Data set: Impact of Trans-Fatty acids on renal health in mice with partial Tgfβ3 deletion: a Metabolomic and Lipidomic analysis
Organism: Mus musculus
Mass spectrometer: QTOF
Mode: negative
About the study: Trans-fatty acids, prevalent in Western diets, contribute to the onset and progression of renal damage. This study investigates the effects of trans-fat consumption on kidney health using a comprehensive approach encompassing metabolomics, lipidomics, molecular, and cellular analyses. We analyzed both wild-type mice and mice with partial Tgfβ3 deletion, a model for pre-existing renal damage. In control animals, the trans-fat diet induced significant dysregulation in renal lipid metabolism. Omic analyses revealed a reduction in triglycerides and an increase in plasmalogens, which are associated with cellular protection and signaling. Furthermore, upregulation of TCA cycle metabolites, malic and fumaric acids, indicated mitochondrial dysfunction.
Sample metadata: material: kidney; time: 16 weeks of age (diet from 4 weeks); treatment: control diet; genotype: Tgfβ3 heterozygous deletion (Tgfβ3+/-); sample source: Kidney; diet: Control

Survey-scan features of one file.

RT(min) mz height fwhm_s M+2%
26.68 299.934 9.2e2 14 -
26.73 137.902 9.9e2 21 -
26.73 262.911 9.4e2 23 -
26.73 488.828 9.0e2 19 -
26.75 1090.936 1.3e3 697 -
26.75 129.880 1.2e3 678 -
26.75 322.891 1.1e3 33 -
26.76 180.905 2.0e3 6 -
26.78 114.949 1.1e3 76 -
26.78 174.908 1.0e3 27 -
26.80 256.894 9.0e2 57 -
26.80 424.983 8.9e2 48 -
26.81 180.914 1.3e3 19 -
26.83 275.904 1.5e3 639 -
26.83 640.968 9.4e2 12 -
26.83 397.227 9.0e2 11 -
26.85 375.844 1.1e3 102 -
26.85 412.975 9.0e2 18 -
26.86 996.946 1.1e3 681 -
26.88 143.937 1.2e3 11 -
26.88 104.957 1.0e3 28 -
26.88 172.869 9.9e2 61 -
26.90 116.986 1.8e3 448 -
26.91 180.900 1.9e3 34 -
26.93 931.943 1.5e3 587 -
26.93 225.897 9.7e2 12 -
26.93 828.952 9.5e2 141 -
26.93 728.809 8.9e2 67 -
26.95 806.970 1.2e3 84 -
26.96 129.938 1.2e3 39 -
26.96 182.898 1.1e3 65 -
26.98 213.015 9.1e2 39 -
27.00 206.942 1.2e3 450 -
27.00 139.006 9.8e2 35 -
27.00 461.881 9.1e2 50 -
27.03 163.978 1.1e3 11 -
27.03 640.966 8.9e2 9 -
27.06 136.921 1.4e3 6 -
27.06 209.927 1.1e3 83 -
27.06 134.988 8.9e2 90 -
27.08 178.953 1.2e3 88 -
27.08 151.897 1.2e3 38 -
27.08 340.204 1.1e3 15 -
27.08 330.897 9.9e2 99 -
27.08 724.869 8.9e2 9 -
27.10 140.995 1.0e3 21 -
27.11 178.992 1.2e3 65 -
27.13 160.990 2.6e3 25 -
27.13 70.999 1.8e3 23 -
27.13 203.941 1.4e3 282 -
27.13 488.965 1.4e3 407 -
27.13 204.956 1.2e3 7 -
27.13 322.893 1.1e3 23 -
27.13 510.980 9.1e2 129 -
27.18 160.987 2.3e3 9 -
27.18 200.941 1.1e3 67 -
27.20 324.886 1.0e3 43 -
27.21 154.992 1.2e3 19 -
27.21 712.836 1.1e3 586 -
27.23 254.934 1.4e3 16 -
27.25 178.951 1.2e3 9 -
27.26 188.933 1.1e3 24 -
27.26 263.871 9.2e2 60 -
27.28 143.939 1.1e3 25 -
27.30 213.916 1.1e3 90 -
27.30 324.890 9.5e2 13 -
27.31 135.911 2.1e3 44 -
27.31 170.871 1.1e3 199 -
27.31 118.943 8.9e2 42 -
27.33 306.916 1.4e3 112 -
27.33 137.899 1.1e3 14 -
27.35 235.999 1.5e3 477 -
27.38 297.901 9.9e2 32 -
27.40 588.957 2.1e3 445 -
27.40 204.956 1.4e3 9 -
27.40 178.955 1.2e3 6 -
27.41 178.977 1.4e3 22 -
27.41 174.909 1.1e3 39 -
27.41 143.937 1.1e3 32 -
27.41 152.902 9.8e2 47 -
27.43 266.151 1.1e3 22 -
27.43 324.886 1.1e3 86 -
27.45 119.946 1.0e3 16 -
27.45 229.916 9.1e2 55 -
27.46 165.979 1.2e3 25 -
27.50 178.953 1.5e3 11 -
27.51 180.914 1.3e3 5 -
27.51 728.810 9.0e2 66 -
27.55 130.944 2.7e3 273 -
27.55 95.953 9.8e2 41 -
27.56 254.934 1.5e3 52 -
27.56 227.968 9.6e2 12 -
27.58 160.977 2.3e3 39 -
27.58 135.911 2.3e3 5 -
27.58 151.898 9.3e2 24 -
27.60 222.950 1.0e3 64 -
27.60 308.909 9.5e2 31 -
27.63 131.969 1.1e3 34 -
27.63 236.929 8.9e2 51 -
27.66 135.902 2.5e3 60 -
27.66 256.893 1.1e3 81 -
27.68 134.961 1.0e3 20 -
27.68 151.896 9.9e2 19 -
27.68 178.956 9.8e2 4 -
27.70 233.945 9.4e2 5 -
27.73 178.978 1.3e3 12 -
27.73 660.822 1.0e3 81 -
27.75 178.951 1.3e3 7 -
27.75 163.978 9.7e2 20 -
27.75 1024.936 9.5e2 30 -
27.75 155.915 9.1e2 30 -
27.76 94.919 1.6e3 42 -
27.76 207.920 1.0e3 35 -
27.76 596.975 8.9e2 8 -
27.78 524.849 9.6e2 59 -
27.78 217.952 9.5e2 113 -
27.78 184.919 9.0e2 24 -
27.80 165.041 1.1e3 66 -
27.83 187.942 1.4e3 279 -
27.83 118.980 1.3e3 118 -
27.85 202.941 2.1e3 66 -
27.88 178.992 1.1e3 15 -
27.88 291.885 9.1e2 46 -
27.91 154.992 1.5e3 10 -
27.91 473.284 8.9e2 32 -
27.93 152.901 9.2e2 15 -
27.95 185.925 1.0e3 17 -
27.96 57.951 1.9e3 243 -
28.00 530.866 9.2e2 76 -
28.01 1049.934 9.0e2 75 -
28.01 225.897 8.9e2 8 -
28.03 160.989 2.8e3 53 -
28.05 538.961 1.8e3 435 -
28.05 166.924 1.3e3 514 -
28.05 371.900 1.1e3 134 -
28.05 165.979 9.4e2 29 -
28.06 61.989 1.9e3 243 -
28.08 213.916 9.4e2 44 -
28.08 308.909 9.4e2 22 -
28.10 151.896 1.1e3 14 -
28.10 137.902 9.0e2 16 -
28.15 462.968 9.3e2 13 -
28.16 178.953 1.3e3 58 -
28.16 473.285 8.9e2 56 -
28.18 174.997 1.0e3 53 -
28.18 188.933 9.3e2 12 -
28.20 114.949 1.0e3 142 -
28.21 180.907 1.6e3 11 -
28.23 94.919 1.2e3 177 -
28.23 374.955 1.0e3 67 -
28.23 335.862 8.9e2 30 -
28.25 131.969 1.1e3 13 -
28.25 340.203 9.5e2 116 -
28.26 202.943 1.7e3 6 -
28.26 372.901 1.4e3 549 -
28.28 135.912 2.2e3 43 -
28.28 204.959 1.2e3 7 -
28.28 93.035 9.0e2 18 -
28.30 218.869 1.8e3 218 -
28.30 217.952 9.4e2 33 -
28.31 99.945 1.7e3 357 -
28.31 424.910 8.9e2 18 -
28.33 1047.937 1.3e3 602 -
28.33 147.963 1.3e3 317 -
28.33 182.899 1.0e3 11 -
28.35 1065.992 1.0e3 228 -
28.36 188.947 1.5e3 66 -
28.36 222.950 1.1e3 32 -
28.36 120.991 9.7e2 30 -
28.36 104.956 9.6e2 14 -
28.38 97.006 1.0e3 9 -
28.38 137.910 9.4e2 18 -
28.40 290.935 1.3e3 169 -
28.41 160.976 1.9e3 9 -
28.41 532.017 1.3e3 151 -
28.45 272.959 8.9e2 48 -
28.46 178.976 1.3e3 9 -
28.46 155.915 9.9e2 16 -
28.48 319.889 3.0e3 537 -
28.50 119.946 8.9e2 29 -
28.53 290.936 9.1e2 33 -
28.55 160.976 2.4e3 9 -
28.55 200.941 9.5e2 45 -
28.55 207.921 9.0e2 18 -
28.56 322.889 1.1e3 39 -
28.58 165.979 1.1e3 76 -
28.58 372.975 9.0e2 16 -
28.58 1050.938 9.0e2 58 -
28.60 139.005 1.1e3 45 -
28.61 330.900 9.7e2 14 -
28.61 165.938 9.4e2 18 -
28.63 126.881 3.3e3 476 -
28.63 135.912 2.5e3 24 -
28.63 488.830 1.1e3 179 -
28.65 443.831 1.2e3 701 -
28.65 236.929 9.4e2 22 -
28.66 135.902 2.3e3 24 -
28.66 129.940 1.2e3 20 -
28.66 375.844 9.3e2 161 -
28.68 180.914 1.5e3 20 -
